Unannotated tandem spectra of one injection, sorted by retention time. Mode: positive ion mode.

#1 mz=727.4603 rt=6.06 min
(484.2844) 236
(483.2800) 951
(413.2470) 312
(412.2458) 999
(395.2372) 345
(394.2339) 897
(384.2474) 161
(314.1814) 144
(313.1771) 744
(296.1727) 99
(295.1665) 454
(185.1291) 116
(157.1343) 133
(72.0817) 158

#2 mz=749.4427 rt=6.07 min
(749.4441) 999
(705.4106) 25
(637.3611) 67
(636.3585) 151
(523.2721) 37

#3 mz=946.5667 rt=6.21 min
(946.5729) 999
(832.4796) 132
(393.2487) 106
(338.1719) 103

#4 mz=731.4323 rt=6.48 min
(731.4304) 999
(619.3533) 110
(618.3463) 126
(437.2689) 43

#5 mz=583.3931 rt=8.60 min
(583.3926) 999
(558.0118) 37

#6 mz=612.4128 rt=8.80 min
(612.4131) 999

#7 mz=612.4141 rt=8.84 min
(612.4130) 999
(283.2645) 29

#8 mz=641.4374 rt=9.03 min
(641.4345) 999

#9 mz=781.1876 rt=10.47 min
(781.1911) 999

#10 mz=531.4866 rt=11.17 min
(531.4874) 999
(368.9509) 57
(263.9610) 45
(226.9495) 110
(195.9709) 142
(158.9622) 72
(152.9647) 59
(90.9780) 102

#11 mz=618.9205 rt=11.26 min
(615.5695) 113
(558.0141) 473
(540.0062) 999
(477.9926) 299
(475.9874) 200
(457.9813) 159
(415.9733) 151
(413.9750) 185
(393.9724) 114
(331.9528) 110
(329.9612) 92
(317.8789) 129
(295.8960) 90
(216.9243) 99

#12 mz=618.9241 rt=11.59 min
(615.5748) 132
(558.0190) 354
(540.0096) 999
(477.9935) 231
(475.9901) 246
(455.9877) 268
(415.9693) 302
(411.9855) 86
(393.9716) 266
(368.9529) 112
(351.9640) 102

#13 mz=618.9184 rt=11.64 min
(558.0189) 479
(540.0032) 999
(477.9892) 482
(475.9954) 170
(455.9890) 374
(415.9680) 233
(413.9699) 236
(393.9608) 134
(353.9544) 157
(317.8762) 137
(195.9717) 179

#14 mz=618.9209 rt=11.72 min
(615.5811) 164
(558.0130) 507
(540.0060) 999
(477.9923) 353
(475.9965) 243
(415.9711) 203
(393.9649) 130
(291.9342) 129
(195.9707) 143

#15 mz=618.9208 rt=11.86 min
(616.5819) 738
(615.5797) 999
(558.0137) 388
(541.0103) 242
(540.0055) 849
(477.9862) 247
(475.9920) 175
(455.9897) 124
(415.9746) 189
(413.9832) 208
(393.9703) 198
(368.9622) 119
(311.9467) 116
(295.8991) 134

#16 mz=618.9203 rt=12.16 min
(616.5854) 755
(615.5832) 999
(558.0180) 479
(540.0084) 861
(477.9885) 391
(475.9912) 294
(455.9889) 147
(415.9732) 281
(393.9764) 182
(331.9516) 158
(290.9280) 154
(195.9687) 198

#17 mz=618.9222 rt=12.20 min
(616.5832) 480
(615.5804) 999
(558.0066) 264
(540.0060) 899
(477.9958) 296
(475.9890) 254
(413.9878) 172
(393.9774) 235
(368.9538) 166
(331.9482) 231
(289.9449) 151
(195.9750) 233
(87.9765) 151

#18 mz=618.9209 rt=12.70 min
(616.5811) 403
(615.5743) 377
(558.0160) 263
(541.0089) 207
(540.0080) 999
(477.9869) 501
(475.9898) 480
(455.9889) 156
(413.9742) 303
(393.9693) 203
(368.9497) 177
(353.9584) 185
(331.9550) 170
(195.9720) 255

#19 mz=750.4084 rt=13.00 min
(713.3973) 52
(712.3766) 174
(711.3819) 464
(710.3871) 476
(709.3815) 999
(476.9321) 48
(436.9341) 64
(408.9414) 61
(368.9541) 87
(317.8765) 107
(295.8949) 54
(263.9586) 48

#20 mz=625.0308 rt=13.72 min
(623.0314) 176
(622.0292) 999
(558.0163) 39
(540.0069) 106
(477.9883) 36
(475.9940) 21

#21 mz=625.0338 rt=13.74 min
(623.0318) 167
(622.0289) 999
(558.0162) 40
(540.0060) 113
(477.9889) 44
(475.9925) 27
(455.9863) 23
(393.9709) 24

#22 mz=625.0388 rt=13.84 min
(623.0317) 175
(622.0287) 999
(558.0164) 37
(540.0061) 108
(477.9884) 39
(475.9925) 25
(393.9701) 21

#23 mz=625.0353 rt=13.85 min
(623.0319) 188
(622.0291) 999
(558.0169) 47
(540.0067) 125
(477.9891) 47
(475.9945) 26
(455.9870) 23
(393.9699) 28

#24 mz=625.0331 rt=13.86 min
(623.0314) 171
(622.0288) 999
(558.0173) 41
(540.0059) 113
(477.9899) 45
(475.9945) 29
(455.9879) 21
(393.9697) 26

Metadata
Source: Coffea arabica
Mass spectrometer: maXis
Extract: ethanol-water (9:1)
Latitude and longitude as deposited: 32.87 N, 117.23 W
Method: C18 reverse phase UHPLC, maXis Impact HD, ESI positive
Material: brewed liquid coffee
Coffee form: ground
Data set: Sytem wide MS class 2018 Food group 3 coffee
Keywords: coffee, food, GFOP
